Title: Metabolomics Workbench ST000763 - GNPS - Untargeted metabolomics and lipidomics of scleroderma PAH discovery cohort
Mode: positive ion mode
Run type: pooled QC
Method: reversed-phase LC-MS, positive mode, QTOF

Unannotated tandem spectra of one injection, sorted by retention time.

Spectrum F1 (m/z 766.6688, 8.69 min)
|mass|Relative intensity %|
|:-:|:-:|
|88.114|22|
|171.117|1|
|184.073|1|
|308.293|7|
|338.211|1|
|361.274|4|
|581.538|1|
|748.543|1|
|766.668|100|

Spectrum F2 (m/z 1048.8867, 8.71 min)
|mass|Relative intensity %|
|:-:|:-:|
|413.260|6|
|413.279|2|
|657.609|2|
|658.612|100|
|658.664|2|
|878.701|3|
|935.551|5|
|935.564|3|
|990.759|3|
|1048.874|62|

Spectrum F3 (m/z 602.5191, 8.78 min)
|mass|Relative intensity %|
|:-:|:-:|
|88.113|46|
|212.112|2|
|212.145|2|
|266.286|3|
|416.264|2|
|525.237|1|
|555.244|3|
|567.556|4|
|585.591|1|
|602.519|100|

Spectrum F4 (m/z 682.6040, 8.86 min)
|mass|Relative intensity %|
|:-:|:-:|
|367.335|12|
|383.314|17|
|385.345|64|
|409.332|22|
|523.474|10|
|577.522|10|
|664.662|37|
|665.468|12|
|672.616|12|
|682.607|100|

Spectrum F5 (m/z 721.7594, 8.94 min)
|mass|Relative intensity %|
|:-:|:-:|
|88.114|29|
|369.350|10|
|370.355|12|
|580.538|7|
|616.640|2|
|634.647|12|
|658.647|3|
|686.615|2|
|704.568|2|
|721.751|100|

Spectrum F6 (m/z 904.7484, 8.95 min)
|mass|Relative intensity %|
|:-:|:-:|
|293.211|13|
|577.518|36|
|603.526|1|
|605.476|41|
|613.481|1|
|631.492|66|
|869.717|5|
|887.569|7|
|887.733|11|
|904.753|100|

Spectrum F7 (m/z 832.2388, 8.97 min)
|mass|Relative intensity %|
|:-:|:-:|
|221.084|5|
|266.998|1|
|281.051|8|
|341.017|3|
|355.069|25|
|415.037|3|
|429.088|4|
|503.106|4|
|577.125|2|
|832.238|100|

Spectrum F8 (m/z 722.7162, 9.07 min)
|mass|Relative intensity %|
|:-:|:-:|
|59.063|9|
|423.344|2|
|425.356|3|
|449.353|2|
|521.455|1|
|575.505|2|
|607.561|2|
|646.647|3|
|704.687|2|
|722.711|100|

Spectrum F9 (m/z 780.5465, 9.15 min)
|mass|Relative intensity %|
|:-:|:-:|
|88.114|10|
|102.128|3|
|184.074|3|
|549.484|15|
|577.516|53|
|597.480|5|
|721.482|13|
|745.619|14|
|763.633|3|
|780.547|100|

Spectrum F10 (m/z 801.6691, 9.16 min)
|mass|Relative intensity %|
|:-:|:-:|
|184.072|12|
|219.173|4|
|392.284|1|
|393.292|2|
|680.617|1|
|681.615|3|
|741.551|1|
|741.631|7|
|742.635|1|
|801.667|100|

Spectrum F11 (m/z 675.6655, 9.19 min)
|mass|Relative intensity %|
|:-:|:-:|
|360.351|42|
|640.625|100|
|641.687|7|
|642.087|7|
|642.296|6|
|642.471|18|
|642.666|17|
|642.882|13|
|658.637|7|
|675.663|9|

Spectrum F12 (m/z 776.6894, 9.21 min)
|mass|Relative intensity %|
|:-:|:-:|
|88.114|17|
|503.361|8|
|503.376|12|
|523.474|9|
|575.503|17|
|577.517|46|
|640.629|100|
|675.665|11|
|716.601|12|
|759.738|13|

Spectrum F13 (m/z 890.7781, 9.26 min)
|mass|Relative intensity %|
|:-:|:-:|
|261.219|8|
|573.485|19|
|575.501|5|
|577.516|27|
|591.493|4|
|599.502|27|
|601.519|4|
|837.729|8|
|855.741|100|
|890.775|68|

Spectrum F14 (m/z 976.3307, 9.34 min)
|mass|Relative intensity %|
|:-:|:-:|
|88.114|32|
|373.282|2|
|586.548|1|
|893.670|2|
|894.684|4|
|894.743|5|
|911.483|2|
|916.390|2|
|946.223|2|
|976.325|100|

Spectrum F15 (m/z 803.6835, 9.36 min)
|mass|Relative intensity %|
|:-:|:-:|
|59.063|4|
|184.072|3|
|413.265|100|
|743.460|7|
|743.614|7|
|785.591|3|
|785.651|2|
|785.694|2|
|785.749|16|
|803.682|96|

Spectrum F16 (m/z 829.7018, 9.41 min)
|mass|Relative intensity %|
|:-:|:-:|
|59.063|4|
|184.074|4|
|510.467|2|
|623.489|2|
|744.604|4|
|769.540|1|
|769.595|2|
|811.603|2|
|812.652|3|
|829.696|100|

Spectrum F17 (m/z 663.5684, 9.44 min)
|mass|Relative intensity %|
|:-:|:-:|
|161.130|3|
|243.211|3|
|277.214|16|
|295.226|28|
|369.351|100|
|495.268|6|
|551.327|4|
|576.415|5|
|607.385|5|
|663.561|75|

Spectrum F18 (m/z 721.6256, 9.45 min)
|mass|Relative intensity %|
|:-:|:-:|
|59.062|5|
|184.076|2|
|451.218|12|
|580.539|16|
|606.546|2|
|606.579|2|
|663.583|3|
|717.618|2|
|719.293|2|
|721.617|100|

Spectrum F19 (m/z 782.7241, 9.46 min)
|mass|Relative intensity %|
|:-:|:-:|
|88.113|42|
|184.073|100|
|523.476|8|
|551.501|51|
|579.530|15|
|599.496|13|
|723.486|28|
|747.615|18|
|780.065|8|

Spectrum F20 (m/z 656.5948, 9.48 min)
|mass|Relative intensity %|
|:-:|:-:|
|161.132|4|
|309.048|11|
|369.351|100|
|439.376|10|
|467.399|3|
|549.280|3|
|591.375|11|
|621.426|5|
|639.573|14|
|656.596|32|

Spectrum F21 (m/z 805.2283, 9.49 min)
|mass|Relative intensity %|
|:-:|:-:|
|281.050|14|
|429.091|8|
|499.669|13|
|500.688|100|
|501.693|57|
|502.700|12|
|612.883|55|
|613.887|21|
|614.876|7|
|805.237|16|

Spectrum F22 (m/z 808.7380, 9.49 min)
|mass|Relative intensity %|
|:-:|:-:|
|88.113|20|
|184.073|4|
|523.469|7|
|535.436|3|
|549.487|12|
|551.504|3|
|577.519|47|
|625.518|3|
|749.512|3|
|808.729|100|

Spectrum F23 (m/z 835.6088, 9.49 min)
|mass|Relative intensity %|
|:-:|:-:|
|88.113|9|
|547.484|2|
|575.502|10|
|576.508|21|
|603.535|3|
|604.534|10|
|652.594|2|
|775.416|2|
|776.593|3|
|835.616|100|

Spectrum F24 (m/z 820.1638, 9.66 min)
|mass|Relative intensity %|
|:-:|:-:|
|515.702|34|
|521.446|45|
|522.455|53|
|523.454|51|
|546.441|28|
|548.458|39|
|573.480|26|
|602.518|35|
|802.681|27|
|820.169|100|

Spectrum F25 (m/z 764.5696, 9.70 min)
|mass|Relative intensity %|
|:-:|:-:|
|465.386|13|
|467.416|11|
|491.408|25|
|523.474|9|
|551.506|19|
|577.521|13|
|579.532|41|
|616.184|8|
|617.174|47|
|764.575|100|

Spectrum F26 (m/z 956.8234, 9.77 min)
|mass|Relative intensity %|
|:-:|:-:|
|88.114|6|
|657.540|2|
|771.656|2|
|798.658|2|
|871.672|2|
|873.700|2|
|874.697|26|
|898.689|3|
|939.756|2|
|956.820|100|

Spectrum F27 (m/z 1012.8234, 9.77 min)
|mass|Relative intensity %|
|:-:|:-:|
|88.113|6|
|184.073|6|
|429.376|13|
|445.366|7|
|848.657|5|
|907.734|8|
|927.691|7|
|977.851|6|
|995.638|5|
|1012.838|100|

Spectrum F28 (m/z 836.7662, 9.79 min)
|mass|Relative intensity %|
|:-:|:-:|
|88.113|27|
|313.272|1|
|523.471|6|
|549.486|10|
|551.503|15|
|563.465|2|
|577.519|23|
|605.553|4|
|819.700|3|
|836.757|100|

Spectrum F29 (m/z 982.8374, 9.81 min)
|mass|Relative intensity %|
|:-:|:-:|
|88.112|6|
|281.055|3|
|430.087|4|
|897.694|20|
|899.708|6|
|900.709|57|
|924.714|12|
|950.778|4|
|965.742|14|
|982.831|100|

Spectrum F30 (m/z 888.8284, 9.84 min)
|mass|Relative intensity %|
|:-:|:-:|
|88.114|76|
|573.488|5|
|575.500|17|
|577.515|5|
|589.484|5|
|591.505|2|
|601.516|100|
|603.532|16|
|871.730|8|

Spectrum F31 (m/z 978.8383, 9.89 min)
|mass|Relative intensity %|
|:-:|:-:|
|101.111|1|
|102.128|12|
|369.346|1|
|597.474|1|
|893.716|5|
|925.793|3|
|943.791|5|
|961.799|1|
|961.836|1|
|978.834|100|

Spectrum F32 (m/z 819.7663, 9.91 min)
|mass|Relative intensity %|
|:-:|:-:|
|521.456|44|
|522.459|75|
|524.475|76|
|545.456|50|
|546.460|100|
|548.476|46|
|573.488|38|
|574.490|87|
|576.506|48|
|802.700|44|

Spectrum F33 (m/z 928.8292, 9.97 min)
|mass|Relative intensity %|
|:-:|:-:|
|74.098|2|
|102.129|27|
|601.523|1|
|648.625|2|
|817.506|1|
|831.524|1|
|893.637|1|
|910.861|1|
|911.719|5|
|928.821|100|

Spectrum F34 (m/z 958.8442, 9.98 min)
|mass|Relative intensity %|
|:-:|:-:|
|88.114|4|
|599.496|2|
|613.524|2|
|625.523|3|
|873.696|2|
|875.717|2|
|876.711|100|
|900.706|4|
|940.849|3|
|941.757|3|

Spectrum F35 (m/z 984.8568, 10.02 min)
|mass|Relative intensity %|
|:-:|:-:|
|88.113|5|
|102.130|2|
|651.520|1|
|899.708|9|
|901.734|4|
|902.724|100|
|903.732|1|
|926.728|10|
|967.782|1|

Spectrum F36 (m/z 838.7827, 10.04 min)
|mass|Relative intensity %|
|:-:|:-:|
|88.113|24|
|551.491|3|
|551.509|5|
|579.537|4|
|598.488|2|
|761.524|2|
|773.551|1|
|791.553|2|
|821.699|2|
|838.776|100|

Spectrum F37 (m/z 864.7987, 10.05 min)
|mass|Relative intensity %|
|:-:|:-:|
|88.113|40|
|549.488|2|
|551.502|8|
|577.517|24|
|584.472|1|
|591.497|1|
|605.550|3|
|622.491|1|
|847.735|2|
|864.789|100|

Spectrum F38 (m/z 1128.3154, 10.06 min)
|mass|Relative intensity %|
|:-:|:-:|
|221.084|3|
|281.051|4|
|295.103|1|
|341.017|2|
|355.070|11|
|429.088|12|
|503.106|4|
|577.125|1|
|1111.290|3|
|1128.314|100|

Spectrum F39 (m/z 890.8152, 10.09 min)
|mass|Relative intensity %|
|:-:|:-:|
|88.113|35|
|575.500|7|
|577.516|23|
|591.498|1|
|603.531|10|
|605.550|1|
|617.509|1|
|873.742|4|
|887.959|1|
|890.806|100|

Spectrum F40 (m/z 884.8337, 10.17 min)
|mass|Relative intensity %|
|:-:|:-:|
|563.502|75|
|575.500|17|
|585.487|18|
|587.500|21|
|589.519|27|
|597.485|18|
|611.501|18|
|625.516|17|
|866.829|100|
|867.740|42|

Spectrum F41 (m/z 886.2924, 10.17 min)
|mass|Relative intensity %|
|:-:|:-:|
|564.511|9|
|580.836|5|
|581.830|61|
|582.839|5|
|613.889|25|
|614.911|4|
|867.836|14|
|868.751|4|
|868.839|5|
|886.291|100|

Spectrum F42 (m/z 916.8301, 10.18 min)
|mass|Relative intensity %|
|:-:|:-:|
|88.113|14|
|601.519|1|
|603.533|5|
|605.549|47|
|612.609|1|
|615.494|1|
|617.513|1|
|899.766|8|
|913.861|1|
|916.821|100|

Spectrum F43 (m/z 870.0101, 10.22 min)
|mass|Relative intensity %|
|:-:|:-:|
|88.115|60|
|550.500|35|
|553.501|27|
|572.587|53|
|587.593|33|
|598.596|44|
|599.495|94|
|782.568|100|
|851.800|33|
|851.874|33|

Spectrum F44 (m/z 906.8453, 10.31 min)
|mass|Relative intensity %|
|:-:|:-:|
|60.083|1|
|74.098|1|
|102.128|34|
|264.266|1|
|430.083|1|
|577.522|1|
|623.484|1|
|624.511|1|
|903.936|1|
|906.843|100|

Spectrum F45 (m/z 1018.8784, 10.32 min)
|mass|Relative intensity %|
|:-:|:-:|
|88.112|13|
|549.485|4|
|575.486|5|
|575.510|5|
|576.499|6|
|603.531|5|
|854.717|6|
|958.741|8|
|1001.706|57|
|1018.873|100|

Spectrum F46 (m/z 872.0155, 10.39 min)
|mass|Relative intensity %|
|:-:|:-:|
|572.569|100|
|573.489|87|
|574.483|43|
|575.504|43|
|597.474|24|
|598.599|29|
|599.500|49|
|854.724|31|
|854.837|58|
|855.722|41|

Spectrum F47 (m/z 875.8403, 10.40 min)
|mass|Relative intensity %|
|:-:|:-:|
|575.501|66|
|576.504|88|
|577.516|64|
|578.519|87|
|601.516|68|
|602.520|100|
|603.535|8|
|604.535|19|
|840.750|7|
|858.760|40|

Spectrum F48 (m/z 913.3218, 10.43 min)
|mass|Relative intensity %|
|:-:|:-:|
|591.534|10|
|592.536|6|
|608.858|24|
|609.864|29|
|610.873|23|
|611.875|15|
|612.884|9|
|894.855|14|
|895.862|8|
|913.318|100|

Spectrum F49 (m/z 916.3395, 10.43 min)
|mass|Relative intensity %|
|:-:|:-:|
|610.869|4|
|611.878|49|
|612.884|43|
|613.890|16|
|614.892|2|
|916.337|100|

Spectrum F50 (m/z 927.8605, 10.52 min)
|mass|Relative intensity %|
|:-:|:-:|
|578.521|49|
|603.533|49|
|604.536|95|
|605.549|48|
|606.553|97|
|626.519|45|
|627.534|46|
|628.535|100|
|654.553|60|
|910.790|95|

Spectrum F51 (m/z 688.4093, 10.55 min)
|mass|Relative intensity %|
|:-:|:-:|
|135.120|7|
|369.350|100|
|503.304|67|

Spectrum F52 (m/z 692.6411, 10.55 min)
|mass|Relative intensity %|
|:-:|:-:|
|135.117|2|
|147.117|2|
|161.132|3|
|162.136|2|
|243.210|1|
|244.213|1|
|369.352|39|
|370.355|100|
|371.358|67|
|675.594|3|

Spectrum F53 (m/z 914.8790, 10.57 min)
|mass|Relative intensity %|
|:-:|:-:|
|577.516|13|
|591.533|19|
|601.520|28|
|603.530|19|
|614.621|16|
|615.533|42|
|617.552|24|
|627.533|15|
|896.877|100|
|897.791|15|

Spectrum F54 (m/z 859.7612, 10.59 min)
|mass|Relative intensity %|
|:-:|:-:|
|369.351|4|
|561.522|3|
|562.534|3|
|575.496|7|
|577.517|51|
|579.525|5|
|603.535|39|
|758.602|7|
|841.755|3|
|859.772|100|

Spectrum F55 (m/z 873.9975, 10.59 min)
|mass|Relative intensity %|
|:-:|:-:|
|573.485|21|
|574.494|21|
|575.510|55|
|576.506|100|
|576.590|21|
|599.499|22|
|600.506|92|
|602.518|30|
|856.741|51|
|856.847|48|

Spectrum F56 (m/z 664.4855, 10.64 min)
|mass|Relative intensity %|
|:-:|:-:|
|133.085|5|
|175.148|4|
|229.189|8|
|235.248|4|
|259.246|7|
|367.323|5|
|369.352|100|
|496.262|19|
|608.394|6|
|629.522|12|

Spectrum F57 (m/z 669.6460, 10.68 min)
|mass|Relative intensity %|
|:-:|:-:|
|147.116|2|
|148.121|2|
|149.128|2|
|161.132|3|
|162.135|3|
|244.214|2|
|369.351|25|
|370.355|80|
|371.358|100|
|372.361|47|

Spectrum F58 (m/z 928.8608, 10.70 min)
|mass|Relative intensity %|
|:-:|:-:|
|579.534|27|
|599.502|17|
|601.517|20|
|603.532|27|
|605.549|88|
|627.533|91|
|629.549|100|
|631.564|40|
|655.564|38|
|911.803|62|

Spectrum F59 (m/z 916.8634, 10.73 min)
|mass|Relative intensity %|
|:-:|:-:|
|591.532|8|
|601.516|27|
|603.533|55|
|615.531|21|
|617.549|100|
|619.564|40|
|629.546|13|
|643.565|7|
|898.893|8|
|899.800|12|

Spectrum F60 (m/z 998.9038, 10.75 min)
|mass|Relative intensity %|
|:-:|:-:|
|88.113|11|
|369.352|1|
|687.630|2|
|689.657|1|
|699.581|1|
|883.767|1|
|885.780|1|
|963.708|1|
|981.843|13|
|998.908|100|

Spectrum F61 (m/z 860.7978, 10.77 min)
|mass|Relative intensity %|
|:-:|:-:|
|537.521|6|
|561.520|28|
|563.538|49|
|565.553|16|
|575.501|10|
|587.537|55|
|589.556|9|
|601.517|12|
|843.779|23|
|860.796|100|

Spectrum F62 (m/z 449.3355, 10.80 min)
|mass|Relative intensity %|
|:-:|:-:|
|59.063|100|
|88.114|19|
|102.130|5|
|366.176|10|
|366.248|14|
|449.338|62|

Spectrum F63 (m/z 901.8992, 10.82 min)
|mass|Relative intensity %|
|:-:|:-:|
|578.515|7|
|600.500|8|
|601.516|39|
|602.520|100|
|602.619|27|
|603.535|32|
|604.536|55|
|883.774|7|
|884.772|28|
|884.884|12|

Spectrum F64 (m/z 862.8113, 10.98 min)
|mass|Relative intensity %|
|:-:|:-:|
|561.522|10|
|563.537|43|
|565.554|65|
|575.502|16|
|577.516|9|
|589.552|89|
|591.568|8|
|603.535|6|
|845.790|12|
|862.818|100|

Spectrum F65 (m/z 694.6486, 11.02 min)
|mass|Relative intensity %|
|:-:|:-:|
|243.207|1|
|253.252|1|
|369.352|33|
|370.355|3|
|371.356|2|
|397.381|7|
|407.253|2|
|579.533|100|
|694.645|18|

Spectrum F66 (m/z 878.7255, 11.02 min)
|mass|Relative intensity %|
|:-:|:-:|
|551.499|3|
|577.517|71|
|578.520|26|
|579.530|87|
|581.524|2|
|603.533|3|
|604.534|10|
|605.548|100|
|861.763|3|
|878.726|70|

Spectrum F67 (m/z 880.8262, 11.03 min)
|mass|Relative intensity %|
|:-:|:-:|
|495.439|4|
|551.504|5|
|578.521|5|
|579.529|43|
|580.537|5|
|581.535|5|
|606.550|5|
|607.560|39|
|635.592|3|
|880.825|100|

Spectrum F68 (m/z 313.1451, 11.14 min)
|mass|Relative intensity %|
|:-:|:-:|
|91.056|91|
|105.030|14|
|121.029|3|
|149.023|100|
|187.030|3|
|205.090|30|
|226.993|10|
|236.007|3|
|269.035|11|
|313.146|47|

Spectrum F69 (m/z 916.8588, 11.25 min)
|mass|Relative intensity %|
|:-:|:-:|
|369.355|3|
|593.583|5|
|601.521|6|
|617.585|15|
|619.600|26|
|621.617|8|
|643.600|22|
|645.614|14|
|899.839|14|
|916.855|100|

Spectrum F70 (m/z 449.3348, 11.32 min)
|mass|Relative intensity %|
|:-:|:-:|
|59.064|49|
|84.081|2|
|102.125|2|
|235.146|2|
|366.296|1|
|369.298|1|
|379.917|2|
|388.993|1|
|389.242|2|
|449.339|100|

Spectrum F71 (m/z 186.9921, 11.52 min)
|mass|Relative intensity %|
|:-:|:-:|
|85.947|6|
|104.993|100|
|110.953|3|
|113.973|13|
|127.955|47|
|128.079|4|
|145.101|5|
|145.957|8|
|169.965|62|
|186.994|65|

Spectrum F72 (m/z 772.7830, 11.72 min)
|mass|Relative intensity %|
|:-:|:-:|
|153.162|2|
|184.073|12|
|279.233|3|
|475.525|29|
|492.539|2|
|671.570|7|
|712.807|2|
|729.484|2|
|755.765|54|
|772.785|100|

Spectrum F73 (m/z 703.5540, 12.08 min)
|mass|Relative intensity %|
|:-:|:-:|
|184.073|9|
|317.209|2|
|335.220|4|
|563.445|2|
|614.463|2|
|615.475|13|
|632.481|2|
|685.553|12|
|686.560|3|
|703.564|100|

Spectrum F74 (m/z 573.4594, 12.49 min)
|mass|Relative intensity %|
|:-:|:-:|
|59.063|18|
|88.112|2|
|253.988|3|
|415.273|3|
|440.378|3|
|455.226|3|
|513.173|6|
|513.236|3|
|538.325|6|
|573.465|100|

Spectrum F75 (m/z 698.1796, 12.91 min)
|mass|Relative intensity %|
|:-:|:-:|
|498.149|3|
|521.138|11|
|550.176|2|
|579.141|2|
|594.168|19|
|638.157|100|
|656.167|7|
|698.180|52|

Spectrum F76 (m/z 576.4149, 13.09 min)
|mass|Relative intensity %|
|:-:|:-:|
|88.113|3|
|102.129|10|
|133.086|2|
|233.189|2|
|277.219|4|
|413.284|2|
|447.259|3|
|516.191|11|
|559.381|22|
|576.408|100|

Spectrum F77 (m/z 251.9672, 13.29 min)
|mass|Relative intensity %|
|:-:|:-:|
|102.129|90|
|126.065|62|
|150.030|17|
|150.939|17|
|168.116|100|
|169.967|16|
|207.914|22|
|210.162|80|
|210.954|49|
|235.169|97|

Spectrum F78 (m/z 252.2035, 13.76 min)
|mass|Relative intensity %|
|:-:|:-:|
|88.114|8|
|102.128|42|
|109.041|6|
|126.066|43|
|151.087|10|
|168.113|58|
|210.122|8|
|210.159|44|
|235.169|41|
|252.207|100|

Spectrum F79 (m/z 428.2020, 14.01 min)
|mass|Relative intensity %|
|:-:|:-:|
|88.114|66|
|102.129|100|
|238.980|4|
|338.861|7|
|343.133|5|
|345.985|8|
|356.868|10|
|367.906|3|
|367.960|11|
|428.200|64|

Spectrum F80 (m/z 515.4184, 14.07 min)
|mass|Relative intensity %|
|:-:|:-:|
|88.114|16|
|102.129|8|
|115.023|3|
|143.016|20|
|329.214|21|
|413.274|5|
|414.275|7|
|437.215|13|
|455.223|30|
|515.417|100|

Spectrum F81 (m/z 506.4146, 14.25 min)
|mass|Relative intensity %|
|:-:|:-:|
|74.097|1|
|88.113|18|
|102.128|4|
|116.144|100|
|471.225|1|
|506.418|29|

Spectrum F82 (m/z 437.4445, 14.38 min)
|mass|Relative intensity %|
|:-:|:-:|
|88.114|100|
|149.023|37|
|150.028|20|
|350.218|14|
|350.340|14|
|377.204|10|
|377.243|32|
|392.288|57|
|420.308|11|
|437.444|71|

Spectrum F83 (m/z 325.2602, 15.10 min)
|mass|Relative intensity %|
|:-:|:-:|
|84.083|6|
|88.113|100|
|223.108|10|
|224.139|5|
|238.154|17|
|242.185|15|
|264.988|17|
|265.027|7|
|283.171|11|
|325.260|80|

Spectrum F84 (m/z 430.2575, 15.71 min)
|mass|Relative intensity %|
|:-:|:-:|
|60.085|3|
|88.114|71|
|102.129|100|
|262.976|4|
|309.929|4|
|325.948|9|
|344.986|14|
|347.208|3|
|369.920|3|
|369.982|7|

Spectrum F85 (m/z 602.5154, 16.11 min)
|mass|Relative intensity %|
|:-:|:-:|
|88.113|48|
|212.114|1|
|272.938|2|
|385.331|2|
|414.269|1|
|417.250|2|
|525.222|4|
|537.261|3|
|555.258|2|
|602.515|100|

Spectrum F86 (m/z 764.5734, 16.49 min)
|mass|Relative intensity %|
|:-:|:-:|
|88.116|1|
|102.129|11|
|413.274|1|
|579.534|16|
|616.177|3|
|617.178|14|
|704.274|1|
|729.611|1|
|762.094|1|
|764.570|100|

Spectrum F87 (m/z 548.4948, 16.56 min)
|mass|Relative intensity %|
|:-:|:-:|
|102.128|4|
|107.050|20|
|149.059|41|
|163.111|7|
|167.070|23|
|419.352|93|
|475.414|100|
|489.249|7|
|531.475|17|
|548.503|93|

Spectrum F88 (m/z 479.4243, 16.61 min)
|mass|Relative intensity %|
|:-:|:-:|
|88.114|100|
|89.117|23|

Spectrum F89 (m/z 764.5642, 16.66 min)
|mass|Relative intensity %|
|:-:|:-:|
|88.114|1|
|102.128|11|
|184.074|1|
|413.267|1|
|579.534|17|
|616.175|3|
|617.178|12|
|764.570|100|

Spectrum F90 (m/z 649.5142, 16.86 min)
|mass|Relative intensity %|
|:-:|:-:|
|88.114|16|
|562.401|100|

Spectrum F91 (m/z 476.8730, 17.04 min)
|mass|Relative intensity %|
|:-:|:-:|
|88.113|42|
|128.953|51|
|338.840|41|
|394.258|44|
|398.854|100|
|416.898|45|
|440.877|70|
|458.895|71|
|459.289|72|
|460.280|48|

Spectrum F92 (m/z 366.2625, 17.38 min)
|mass|Relative intensity %|
|:-:|:-:|
|88.113|64|
|102.127|2|
|201.046|11|
|223.108|4|
|263.018|2|
|279.093|100|
|296.919|2|
|314.924|2|
|331.255|4|
|366.262|21|

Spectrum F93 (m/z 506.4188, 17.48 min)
|mass|Relative intensity %|
|:-:|:-:|
|88.113|21|
|102.129|5|
|116.144|100|
|423.226|1|
|506.420|39|

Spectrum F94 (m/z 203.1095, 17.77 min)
|mass|Relative intensity %|
|:-:|:-:|
|82.999|100|
|101.009|69|
|101.951|18|
|102.129|11|
|119.018|3|
|120.968|6|
|143.020|20|
|143.055|63|
|161.969|17|
|203.112|37|

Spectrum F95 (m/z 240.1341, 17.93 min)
|mass|Relative intensity %|
|:-:|:-:|
|84.084|7|
|85.041|27|
|115.014|6|
|127.085|54|
|180.977|9|
|195.122|7|
|198.083|10|
|198.127|12|
|223.121|11|
|240.134|100|

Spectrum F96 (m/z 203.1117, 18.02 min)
|mass|Relative intensity %|
|:-:|:-:|
|83.000|89|
|101.010|94|
|101.950|7|
|128.957|6|
|142.933|6|
|143.017|24|
|143.032|6|
|143.055|100|
|161.065|9|
|203.111|12|

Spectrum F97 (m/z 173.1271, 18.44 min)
|mass|Relative intensity %|
|:-:|:-:|
|69.961|17|
|71.061|11|
|112.923|73|
|112.976|21|
|113.950|49|
|131.079|8|
|131.084|42|
|131.091|8|
|154.938|25|
|173.127|100|

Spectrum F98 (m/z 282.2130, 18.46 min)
|mass|Relative intensity %|
|:-:|:-:|
|162.007|12|
|180.978|69|
|181.134|13|
|199.142|18|
|223.104|15|
|223.146|12|
|240.169|13|
|241.036|18|
|265.124|12|
|282.217|100|

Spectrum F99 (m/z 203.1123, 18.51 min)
|mass|Relative intensity %|
|:-:|:-:|
|83.000|100|
|101.010|71|
|101.949|9|
|101.975|4|
|128.951|7|
|143.017|12|
|143.033|5|
|143.056|83|
|161.105|7|
|161.968|4|
